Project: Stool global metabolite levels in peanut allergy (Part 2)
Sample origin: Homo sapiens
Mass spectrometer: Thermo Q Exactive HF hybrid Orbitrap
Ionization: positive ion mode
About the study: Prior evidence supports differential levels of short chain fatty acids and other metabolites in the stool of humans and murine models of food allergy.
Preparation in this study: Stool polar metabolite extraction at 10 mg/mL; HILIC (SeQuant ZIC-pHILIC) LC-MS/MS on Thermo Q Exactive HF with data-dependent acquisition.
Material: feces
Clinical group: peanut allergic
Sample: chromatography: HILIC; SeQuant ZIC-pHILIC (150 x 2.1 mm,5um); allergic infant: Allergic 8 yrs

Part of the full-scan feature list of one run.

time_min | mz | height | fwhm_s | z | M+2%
6.20 | 219.0867 | 2.5e5 | 42 | - | -
6.20 | 142.0868 | 2.0e5 | 17 | - | -
6.20 | 199.0829 | 1.8e5 | 38 | - | -
6.20 | 280.1279 | 1.7e5 | 26 | - | -
6.20 | 210.0679 | 1.6e5 | 14 | - | -
6.20 | 289.1168 | 1.5e5 | 31 | - | -
6.20 | 170.0928 | 1.4e5 | 10 | - | -
6.20 | 173.0813 | 1.3e5 | 17 | - | -
6.20 | 233.1139 | 1.1e5 | 8 | - | -
6.20 | 173.1287 | 1.1e5 | 35 | - | -
6.20 | 152.0651 | 1.1e5 | 20 | - | -
6.22 | 256.0803 | 3.3e5 | 23 | - | -
6.22 | 257.1122 | 3.3e5 | 25 | - | -
6.22 | 220.0585 | 3.1e5 | 26 | - | -
6.22 | 278.1244 | 2.4e5 | 37 | - | -
6.22 | 222.0873 | 2.2e5 | 23 | - | -
6.22 | 230.1213 | 1.7e5 | 16 | - | -
6.22 | 157.0864 | 1.6e5 | 22 | - | -
6.22 | 228.1237 | 1.6e5 | 24 | - | -
6.22 | 166.1077 | 1.5e5 | 18 | - | -
6.22 | 181.0974 | 1.3e5 | 85 | - | -
6.22 | 211.0831 | 1.3e5 | 15 | - | -
6.22 | 276.1430 | 1.2e5 | 98 | - | -
6.22 | 375.1932 | 1.1e5 | 36 | - | -
6.25 | 257.1139 | 3.7e5 | 27 | - | -
6.25 | 220.0608 | 3.2e5 | 16 | - | -
6.25 | 248.1137 | 2.8e5 | 26 | - | -
6.25 | 274.1285 | 2.5e5 | 35 | - | -
6.25 | 202.0716 | 2.5e5 | 15 | - | -
6.25 | 117.0549 | 1.7e5 | 20 | - | -
6.25 | 243.1040 | 1.6e5 | 14 | - | -
6.25 | 212.1123 | 1.5e5 | 20 | - | -
6.25 | 251.1006 | 1.2e5 | 16 | - | -
6.27 | 354.1755 | 7.0e5 | 28 | 1 | -
6.27 | 229.0973 | 6.2e5 | 21 | - | -
6.27 | 226.0694 | 2.4e5 | 11 | - | -
6.27 | 328.1404 | 2.3e5 | 31 | - | -
6.27 | 225.1235 | 2.0e5 | 16 | - | -
6.27 | 184.1182 | 1.4e5 | 13 | - | -
6.27 | 243.1349 | 1.4e5 | 7 | - | -
6.30 | 167.0918 | 4.8e5 | 20 | - | -
6.30 | 202.0710 | 2.7e5 | 19 | - | -
6.30 | 191.1109 | 2.5e5 | 38 | - | -
6.30 | 178.0865 | 2.1e5 | 16 | - | -
6.30 | 328.1371 | 1.9e5 | 27 | - | -
6.30 | 260.1140 | 1.8e5 | 57 | - | -
6.30 | 305.1255 | 1.6e5 | 16 | - | -
6.30 | 301.1600 | 1.6e5 | 13 | - | -
6.30 | 223.1080 | 1.5e5 | 14 | - | -
6.30 | 205.1269 | 1.5e5 | 5 | - | -
6.30 | 228.1234 | 1.4e5 | 66 | - | -
6.30 | 88.0764 | 1.3e5 | 23 | - | -
6.30 | 267.1347 | 1.3e5 | 54 | - | -
6.30 | 233.1124 | 1.1e5 | 13 | - | -
6.32 | 177.5924 | 7.1e5 | 19 | 2 | -
6.32 | 214.0689 | 5.3e5 | 16 | - | -
6.32 | 192.0869 | 4.8e5 | 24 | - | -
6.32 | 135.1019 | 4.3e5 | 16 | - | -
6.32 | 254.1220 | 2.9e5 | 45 | - | -
6.32 | 246.1459 | 1.8e5 | 32 | - | -
6.32 | 152.0709 | 1.6e5 | 20 | - | -
6.32 | 295.1273 | 1.6e5 | 23 | - | -
6.32 | 375.1891 | 1.5e5 | 35 | - | -
6.32 | 186.1241 | 1.4e5 | 16 | - | -
6.32 | 147.0847 | 1.3e5 | 20 | - | -
6.34 | 354.1783 | 7.0e5 | 33 | - | -
6.34 | 260.1612 | 6.1e5 | 23 | - | -
6.34 | 150.1128 | 5.3e5 | 15 | - | -
6.34 | 224.0916 | 4.2e5 | 39 | - | -
6.34 | 157.0612 | 2.4e5 | 20 | - | -
6.34 | 304.1404 | 2.0e5 | 30 | - | -
6.34 | 274.1296 | 1.8e5 | 26 | - | -
6.34 | 86.0969 | 1.3e5 | 26 | - | -
6.34 | 197.1287 | 1.3e5 | 22 | - | -
6.34 | 167.0453 | 1.3e5 | 14 | - | -
6.36 | 222.1122 | 5.8e5 | 20 | 1 | 51
6.36 | 172.0608 | 2.9e5 | 20 | - | -
6.36 | 266.1219 | 1.4e5 | 9 | - | -
6.36 | 90.0555 | 1.3e5 | 19 | - | -
6.36 | 174.1174 | 1.2e5 | 17 | - | -
6.40 | 229.0979 | 4.7e5 | 9 | - | -
6.40 | 176.0708 | 3.5e5 | 16 | - | -
6.40 | 137.0653 | 3.0e5 | 17 | - | -
6.40 | 132.1023 | 2.7e5 | 39 | - | -
6.40 | 245.0961 | 2.7e5 | 16 | - | -
6.40 | 117.0552 | 2.5e5 | 23 | - | -
6.40 | 127.0159 | 1.9e5 | 12 | - | -
6.40 | 295.1301 | 1.7e5 | 21 | - | -
6.40 | 270.0964 | 1.5e5 | 19 | - | -
6.40 | 210.0766 | 1.5e5 | 10 | - | -
6.40 | 124.0398 | 1.2e5 | 21 | - | -
6.40 | 137.0592 | 1.2e5 | 16 | - | -
6.42 | 217.1186 | 5.2e5 | 28 | 1 | -
6.42 | 260.1594 | 5.0e5 | 27 | - | -
6.42 | 215.1393 | 5.0e5 | 74 | - | -
6.42 | 246.0979 | 2.8e5 | 27 | - | -
6.42 | 262.1273 | 2.4e5 | 102 | - | -
6.42 | 246.1437 | 2.1e5 | 42 | - | -
6.42 | 173.1005 | 1.9e5 | 19 | - | -
6.42 | 130.0867 | 1.9e5 | 25 | - | -
